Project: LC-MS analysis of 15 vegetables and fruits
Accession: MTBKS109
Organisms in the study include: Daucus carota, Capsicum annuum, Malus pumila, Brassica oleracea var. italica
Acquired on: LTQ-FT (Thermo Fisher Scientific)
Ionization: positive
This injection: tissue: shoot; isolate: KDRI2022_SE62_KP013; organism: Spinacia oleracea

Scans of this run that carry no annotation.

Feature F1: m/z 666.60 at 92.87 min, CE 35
239.35 [3.1]; 241.15 [5.0]; 242.14 [4.7]; 307.16 [3.9]; 311.30 [6.7]; 321.33 [3.9]; 336.34 [2.8]; 350.31 [6.0]; 355.54 [3.2]; 361.23 [5.3]; 399.30 [8.9]; 408.09 [3.8]; 461.24 [2.8]; 473.60 [3.0]; 474.27 [2.9]; 488.74 [2.7]; 496.17 [7.9]; 553.33 [2.7]; 568.91 [3.8]; 600.35 [4.2]; 603.43 [4.7]; 606.19 [100.0]; 607.24 [91.9]; 610.21 [12.9]; 613.86 [8.0]; 622.29 [10.0]; 623.03 [6.9]; 630.90 [4.5]; 635.19 [3.0]; 636.25 [13.3]; 637.12 [3.3]; 638.22 [4.3]; 639.60 [2.9]; 648.29 [13.2]; 649.11 [16.4]; 658.09 [3.6]

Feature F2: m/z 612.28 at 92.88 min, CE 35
520.26 [3.9]; 521.30 [5.5]; 522.44 [10.6]; 534.30 [3.1]; 549.32 [2.7]; 550.26 [15.7]; 551.28 [39.6]; 552.31 [100.0]; 553.32 [8.5]; 564.51 [2.1]; 580.31 [10.7]; 581.29 [34.5]; 582.31 [97.2]; 583.29 [11.1]; 584.43 [4.4]; 593.53 [6.7]; 594.35 [20.6]; 595.29 [3.0]

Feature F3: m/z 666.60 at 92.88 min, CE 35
243.21 [5.6]; 249.09 [6.3]; 281.08 [6.3]; 304.96 [6.7]; 333.36 [5.7]; 341.09 [7.4]; 345.02 [24.8]; 355.34 [13.3]; 358.84 [6.8]; 379.25 [10.3]; 381.36 [5.8]; 386.79 [5.0]; 415.48 [5.9]; 417.63 [4.6]; 423.32 [8.3]; 428.81 [12.6]; 435.22 [5.1]; 467.16 [7.0]; 518.29 [5.2]; 534.12 [7.9]; 549.43 [12.4]; 567.54 [6.6]; 579.36 [21.2]; 580.23 [6.8]; 606.63 [41.3]; 607.25 [100.0]; 608.35 [56.1]; 618.46 [6.0]; 621.24 [20.5]; 625.10 [7.3]; 626.37 [12.5]; 635.21 [21.4]; 637.19 [7.1]; 639.42 [16.0]; 649.53 [59.5]; 650.41 [7.5]

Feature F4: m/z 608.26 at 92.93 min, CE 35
489.27 [2.3]; 519.28 [11.5]; 549.27 [100.0]; 563.35 [2.1]; 577.28 [2.2]; 579.30 [93.6]; 581.33 [2.2]; 591.26 [18.9]

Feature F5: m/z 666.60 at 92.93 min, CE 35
253.10 [4.2]; 304.01 [3.0]; 307.32 [3.6]; 311.24 [2.2]; 345.13 [4.8]; 347.11 [2.5]; 353.37 [3.2]; 360.52 [3.4]; 380.38 [2.2]; 389.47 [4.3]; 403.25 [5.9]; 407.24 [6.9]; 448.29 [3.6]; 458.34 [4.2]; 535.55 [5.6]; 553.20 [2.3]; 554.40 [5.5]; 562.23 [2.3]; 576.10 [8.4]; 579.29 [2.8]; 595.68 [3.3]; 606.25 [100.0]; 607.27 [65.1]; 609.93 [6.5]; 610.56 [4.5]; 613.33 [2.6]; 630.43 [4.4]; 631.64 [3.2]; 632.66 [4.6]; 634.04 [3.4]; 636.22 [6.9]; 637.17 [3.8]; 641.60 [2.9]; 647.34 [3.2]; 648.15 [21.8]; 649.25 [3.4]

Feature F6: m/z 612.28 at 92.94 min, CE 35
357.08 [2.2]; 520.26 [2.4]; 521.29 [3.9]; 522.25 [11.3]; 550.28 [14.2]; 551.29 [30.9]; 552.31 [92.6]; 553.32 [6.5]; 580.41 [7.4]; 581.34 [25.9]; 582.31 [100.0]; 583.33 [7.0]; 584.33 [4.0]; 593.50 [4.8]; 594.27 [16.5]

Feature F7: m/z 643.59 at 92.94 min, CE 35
236.88 [3.9]; 277.12 [2.9]; 290.94 [3.4]; 309.52 [5.7]; 330.91 [2.9]; 335.38 [20.6]; 336.52 [15.5]; 337.39 [2.6]; 351.30 [9.4]; 357.09 [5.2]; 373.18 [4.2]; 402.17 [4.8]; 423.26 [2.8]; 425.04 [3.0]; 431.34 [9.2]; 448.56 [5.7]; 462.07 [6.7]; 509.44 [7.9]; 515.64 [8.8]; 556.26 [2.5]; 565.71 [4.9]; 567.25 [3.2]; 570.29 [3.9]; 580.97 [3.1]; 582.30 [7.6]; 583.29 [11.7]; 592.80 [3.7]; 601.55 [6.9]; 607.10 [10.8]; 610.92 [20.3]; 611.55 [3.2]; 620.43 [7.6]; 625.26 [100.0]; 626.31 [15.5]; 627.40 [4.5]; 628.33 [11.5]

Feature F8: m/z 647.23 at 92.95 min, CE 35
571.27 [100.0]; 614.91 [6.4]

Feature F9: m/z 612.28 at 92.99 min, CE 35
356.97 [3.1]; 520.43 [2.5]; 521.35 [6.5]; 522.32 [8.1]; 549.31 [4.1]; 550.31 [17.0]; 551.31 [41.6]; 552.29 [98.9]; 553.24 [8.6]; 566.32 [3.4]; 580.34 [9.3]; 581.31 [31.6]; 582.31 [100.0]; 583.37 [8.3]; 584.38 [3.2]; 593.24 [6.1]; 594.32 [25.6]

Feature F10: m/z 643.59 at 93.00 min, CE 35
220.12 [7.4]; 251.20 [6.3]; 289.30 [5.8]; 306.12 [5.3]; 308.32 [8.8]; 335.39 [70.3]; 336.49 [25.6]; 349.27 [4.9]; 356.09 [5.4]; 365.35 [5.4]; 387.09 [12.9]; 395.20 [10.3]; 464.19 [5.5]; 515.49 [6.3]; 517.90 [4.8]; 522.36 [4.7]; 524.52 [5.0]; 537.09 [7.7]; 545.61 [9.9]; 547.17 [6.1]; 555.61 [6.3]; 557.92 [4.9]; 565.15 [16.8]; 565.77 [7.5]; 580.27 [4.7]; 583.35 [27.0]; 587.46 [4.7]; 599.94 [9.5]; 600.68 [6.2]; 601.31 [6.3]; 607.21 [18.9]; 608.26 [10.5]; 611.16 [32.6]; 615.00 [12.0]; 625.33 [100.0]; 626.44 [7.0]

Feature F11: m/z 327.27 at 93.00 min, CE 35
110.98 [2.0]; 128.90 [3.6]; 129.81 [2.6]; 136.92 [2.5]; 143.12 [2.8]; 169.19 [2.2]; 214.20 [4.5]; 228.17 [2.6]; 249.00 [2.9]; 250.12 [6.2]; 282.09 [6.5]; 292.32 [2.8]; 310.19 [100.0]; 314.13 [5.6]

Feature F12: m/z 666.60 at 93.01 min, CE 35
189.36 [4.8]; 315.19 [8.5]; 320.14 [5.0]; 341.10 [6.7]; 345.15 [17.5]; 347.23 [4.7]; 356.27 [6.4]; 367.46 [11.7]; 417.90 [9.0]; 424.33 [5.3]; 428.23 [8.4]; 429.22 [7.1]; 434.08 [6.7]; 469.47 [6.0]; 487.16 [6.0]; 517.45 [9.2]; 521.38 [6.5]; 525.80 [12.8]; 547.30 [8.8]; 564.45 [6.2]; 569.23 [10.5]; 578.68 [6.0]; 579.28 [11.5]; 595.86 [13.3]; 599.77 [5.8]; 600.58 [6.9]; 601.49 [7.3]; 605.28 [5.5]; 607.29 [100.0]; 608.16 [48.3]; 613.52 [6.4]; 615.51 [10.4]; 635.35 [22.3]; 637.07 [10.4]; 649.65 [63.6]; 651.41 [13.6]

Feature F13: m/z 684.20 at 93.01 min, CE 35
221.08 [2.8]; 250.83 [3.5]; 267.04 [4.4]; 281.08 [3.7]; 325.07 [4.6]; 341.02 [46.4]; 355.10 [14.4]; 358.54 [4.5]; 428.99 [100.0]; 563.17 [2.2]; 652.36 [2.5]; 665.41 [3.6]; 666.24 [2.9]

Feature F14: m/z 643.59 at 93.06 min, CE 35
273.11 [4.7]; 281.03 [6.1]; 291.37 [3.2]; 335.46 [21.8]; 336.27 [13.6]; 343.53 [3.1]; 365.30 [8.4]; 373.28 [6.2]; 385.49 [4.4]; 405.57 [3.3]; 413.42 [3.8]; 445.56 [6.8]; 466.55 [3.5]; 476.31 [4.0]; 478.38 [5.5]; 519.92 [3.1]; 534.46 [3.4]; 539.26 [4.1]; 551.42 [9.1]; 555.45 [7.6]; 569.45 [4.1]; 571.36 [4.7]; 576.46 [3.4]; 581.94 [3.3]; 583.27 [10.4]; 585.42 [7.9]; 587.73 [4.6]; 589.59 [3.1]; 597.31 [14.0]; 598.14 [4.7]; 607.57 [5.7]; 610.30 [6.2]; 611.23 [22.0]; 612.99 [9.1]; 625.39 [100.0]; 626.34 [8.1]

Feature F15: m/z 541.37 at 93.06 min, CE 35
237.24 [4.3]; 239.23 [5.1]; 253.07 [4.4]; 265.13 [5.0]; 272.10 [4.9]; 281.00 [4.4]; 288.23 [4.4]; 295.19 [8.4]; 311.44 [5.4]; 313.27 [12.5]; 327.33 [5.9]; 347.26 [5.5]; 351.12 [10.9]; 353.10 [6.7]; 367.36 [5.1]; 369.30 [14.1]; 381.16 [6.0]; 387.58 [11.9]; 405.35 [29.3]; 409.14 [4.8]; 423.24 [33.3]; 443.45 [10.7]; 447.42 [7.1]; 449.16 [4.4]; 487.38 [5.9]; 495.00 [4.4]; 497.38 [6.9]; 499.90 [13.0]; 505.29 [58.7]; 507.44 [5.4]; 510.25 [9.2]; 511.48 [6.1]; 523.00 [100.0]; 523.64 [11.3]; 524.54 [5.2]; 525.56 [4.4]

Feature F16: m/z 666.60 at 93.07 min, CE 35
224.16 [7.3]; 239.06 [8.5]; 253.19 [10.0]; 323.24 [9.8]; 329.61 [7.4]; 340.98 [13.0]; 345.15 [24.0]; 365.39 [7.2]; 367.50 [8.6]; 401.26 [7.7]; 408.63 [8.1]; 409.37 [15.3]; 428.95 [13.6]; 439.30 [14.0]; 457.21 [7.7]; 471.29 [7.1]; 479.43 [6.9]; 483.14 [7.9]; 486.60 [6.9]; 493.48 [6.8]; 551.32 [12.8]; 569.41 [13.4]; 577.12 [7.3]; 593.28 [9.3]; 607.23 [100.0]; 608.39 [33.6]; 610.22 [15.1]; 614.09 [10.8]; 618.48 [9.7]; 632.00 [9.2]; 635.47 [18.8]; 637.21 [24.6]; 647.19 [11.1]; 649.34 [98.5]; 650.09 [7.8]; 652.62 [22.9]

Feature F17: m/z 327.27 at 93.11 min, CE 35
129.07 [2.4]; 129.89 [3.5]; 142.91 [3.2]; 155.96 [3.1]; 213.18 [3.0]; 213.97 [3.8]; 228.16 [3.4]; 249.39 [2.7]; 250.22 [5.1]; 282.13 [4.8]; 292.23 [3.4]; 310.16 [100.0]; 314.10 [4.4]

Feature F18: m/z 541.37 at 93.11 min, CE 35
160.97 [6.1]; 169.37 [6.4]; 189.06 [5.9]; 193.41 [5.0]; 223.75 [6.8]; 233.07 [6.6]; 249.27 [7.0]; 265.17 [6.2]; 279.10 [11.5]; 325.43 [5.3]; 327.42 [10.6]; 329.18 [4.9]; 340.06 [6.3]; 345.35 [7.1]; 347.00 [9.7]; 355.34 [5.8]; 359.25 [5.7]; 369.31 [21.2]; 387.04 [18.8]; 398.15 [6.0]; 405.21 [54.0]; 413.53 [5.6]; 423.04 [16.0]; 431.67 [6.3]; 433.63 [9.7]; 443.38 [15.7]; 448.61 [8.8]; 465.12 [6.4]; 487.58 [10.2]; 491.24 [8.1]; 495.53 [5.0]; 500.10 [9.3]; 505.11 [21.7]; 507.23 [5.4]; 523.05 [100.0]; 523.74 [32.9]

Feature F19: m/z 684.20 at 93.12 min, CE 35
221.12 [2.3]; 251.01 [2.7]; 267.03 [3.2]; 280.97 [3.1]; 325.10 [5.7]; 341.02 [70.1]; 355.10 [18.0]; 358.73 [5.0]; 428.98 [100.0]; 488.84 [2.7]; 625.42 [2.9]; 665.33 [5.6]; 666.32 [6.2]; 668.09 [2.9]

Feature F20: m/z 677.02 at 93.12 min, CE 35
221.26 [2.7]; 257.07 [2.4]; 271.30 [2.5]; 291.21 [3.7]; 309.10 [5.1]; 335.15 [3.3]; 399.12 [2.6]; 435.25 [2.4]; 439.55 [4.3]; 463.30 [2.8]; 501.64 [3.2]; 512.18 [3.4]; 514.05 [3.1]; 519.32 [23.3]; 521.76 [2.4]; 533.31 [3.5]; 535.41 [100.0]; 536.24 [6.5]; 572.85 [2.7]; 579.22 [3.8]; 591.57 [2.5]; 599.59 [2.5]; 603.45 [2.9]; 609.24 [6.1]; 610.72 [4.3]; 615.47 [5.6]; 616.91 [6.0]; 619.44 [3.5]; 625.04 [2.5]; 627.01 [3.4]; 630.31 [2.5]; 633.37 [4.4]; 636.20 [3.6]; 640.18 [4.6]; 658.21 [18.3]; 659.13 [21.7]

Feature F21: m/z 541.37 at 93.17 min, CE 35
171.24 [4.6]; 190.83 [5.6]; 203.86 [6.1]; 227.43 [7.3]; 245.22 [5.2]; 245.99 [5.9]; 268.29 [4.1]; 291.29 [15.3]; 299.13 [4.2]; 315.41 [9.8]; 337.16 [14.6]; 339.38 [5.0]; 345.39 [5.7]; 365.26 [5.2]; 369.19 [10.7]; 371.17 [5.7]; 379.03 [4.7]; 387.48 [29.2]; 388.37 [6.2]; 393.59 [6.4]; 405.29 [12.8]; 419.20 [4.7]; 423.23 [14.4]; 443.25 [10.4]; 455.03 [4.7]; 466.52 [4.0]; 467.23 [8.5]; 478.04 [8.0]; 481.43 [11.0]; 491.45 [8.1]; 497.27 [4.2]; 505.15 [47.9]; 509.33 [11.0]; 522.61 [41.5]; 523.27 [100.0]; 524.34 [7.9]

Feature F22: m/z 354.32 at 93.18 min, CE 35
128.92 [2.3]; 267.12 [3.4]; 295.23 [8.2]; 313.22 [100.0]; 331.09 [35.8]; 336.25 [14.8]

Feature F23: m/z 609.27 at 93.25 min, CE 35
355.10 [6.1]; 355.96 [6.5]; 490.22 [2.2]; 519.22 [2.2]; 520.48 [10.1]; 521.34 [10.9]; 522.46 [2.5]; 533.27 [2.1]; 549.48 [9.8]; 550.50 [58.3]; 551.30 [100.0]; 552.30 [16.4]; 565.39 [3.1]; 567.38 [3.3]; 579.54 [10.1]; 580.32 [31.3]; 581.31 [92.9]; 582.33 [11.4]; 583.44 [2.1]; 592.39 [7.0]; 593.38 [22.7]; 594.33 [2.6]

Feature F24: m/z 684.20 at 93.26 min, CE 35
207.13 [3.2]; 221.03 [3.7]; 250.98 [2.4]; 267.02 [6.4]; 281.08 [3.5]; 324.94 [3.3]; 341.07 [46.9]; 355.09 [22.3]; 429.03 [100.0]; 445.06 [2.6]; 489.10 [2.1]; 609.23 [2.0]; 624.95 [3.7]; 652.09 [2.9]; 665.38 [3.1]; 666.22 [5.4]

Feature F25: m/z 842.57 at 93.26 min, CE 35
328.19 [36.1]; 346.28 [18.9]; 347.45 [30.0]; 358.46 [20.6]; 373.09 [15.1]; 377.29 [39.2]; 404.45 [17.8]; 425.41 [29.5]; 451.42 [16.7]; 458.06 [24.8]; 492.23 [34.3]; 496.53 [25.9]; 519.02 [74.7]; 533.36 [25.9]; 534.38 [35.7]; 535.40 [22.1]; 565.70 [100.0]; 592.62 [28.8]; 670.67 [37.9]; 687.47 [38.2]; 698.36 [31.1]; 733.81 [30.4]; 747.32 [32.7]; 766.13 [31.1]; 773.64 [32.9]; 778.46 [24.7]; 789.36 [14.9]; 790.15 [16.9]; 796.31 [29.4]; 803.41 [81.1]; 808.71 [49.6]; 810.38 [22.9]; 811.14 [40.7]; 823.64 [15.3]; 824.62 [16.0]; 828.03 [47.4]

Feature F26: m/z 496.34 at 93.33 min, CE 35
184.06 [38.8]; 478.42 [100.0]

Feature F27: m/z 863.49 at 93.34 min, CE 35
261.86 [7.5]; 293.20 [15.1]; 351.46 [17.6]; 366.27 [11.7]; 371.04 [21.8]; 471.40 [6.3]; 496.17 [6.0]; 499.54 [6.4]; 516.27 [12.3]; 521.23 [15.2]; 522.49 [19.4]; 535.41 [12.4]; 555.49 [19.4]; 562.94 [24.6]; 567.33 [10.2]; 585.48 [100.0]; 606.37 [9.6]; 633.47 [23.9]; 650.74 [8.1]; 674.79 [15.9]; 679.07 [14.8]; 687.65 [12.0]; 690.78 [7.7]; 701.52 [7.7]; 723.59 [7.9]; 739.11 [9.6]; 745.15 [18.6]; 759.43 [10.9]; 764.70 [22.2]; 804.97 [15.5]; 810.16 [19.5]; 816.50 [11.4]; 820.08 [6.9]; 824.88 [7.3]; 844.31 [10.5]; 845.55 [49.8]

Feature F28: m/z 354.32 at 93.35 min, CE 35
110.92 [2.2]; 128.92 [2.3]; 266.95 [2.5]; 295.32 [8.3]; 313.18 [100.0]; 330.48 [5.3]; 331.16 [36.4]; 336.25 [8.9]; 337.43 [2.1]

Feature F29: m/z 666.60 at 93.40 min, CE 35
203.50 [14.4]; 281.16 [11.0]; 337.43 [9.2]; 345.00 [17.7]; 408.22 [14.2]; 414.84 [11.0]; 430.43 [14.0]; 456.35 [9.7]; 465.30 [25.8]; 491.93 [16.5]; 522.18 [15.9]; 534.45 [11.9]; 554.10 [21.2]; 561.29 [13.2]; 568.65 [9.4]; 581.71 [17.9]; 595.29 [80.9]; 599.17 [17.1]; 606.36 [40.1]; 609.26 [13.8]; 613.11 [10.0]; 615.44 [23.1]; 617.09 [15.5]; 618.75 [24.7]; 619.84 [17.2]; 620.66 [13.0]; 622.99 [14.6]; 626.22 [33.7]; 630.56 [9.9]; 633.14 [21.8]; 635.05 [9.1]; 636.25 [22.3]; 638.20 [26.6]; 643.08 [30.2]; 648.33 [100.0]; 649.05 [12.7]

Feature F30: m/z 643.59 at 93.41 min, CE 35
251.24 [5.9]; 267.94 [6.3]; 273.37 [5.1]; 275.02 [8.9]; 289.19 [5.8]; 301.24 [6.0]; 335.39 [50.8]; 336.47 [9.6]; 337.43 [13.0]; 365.10 [7.4]; 399.64 [5.9]; 405.38 [5.6]; 431.21 [5.7]; 439.33 [6.1]; 475.12 [6.4]; 476.23 [6.0]; 495.45 [5.1]; 497.35 [7.7]; 510.92 [4.8]; 551.64 [9.0]; 555.54 [5.2]; 568.27 [6.8]; 569.44 [6.5]; 582.36 [18.8]; 583.52 [7.0]; 593.32 [17.3]; 597.21 [7.8]; 599.23 [12.1]; 600.36 [9.4]; 607.47 [11.3]; 610.98 [31.9]; 615.32 [7.4]; 622.89 [6.2]; 625.28 [100.0]; 626.40 [37.0]; 627.25 [6.9]
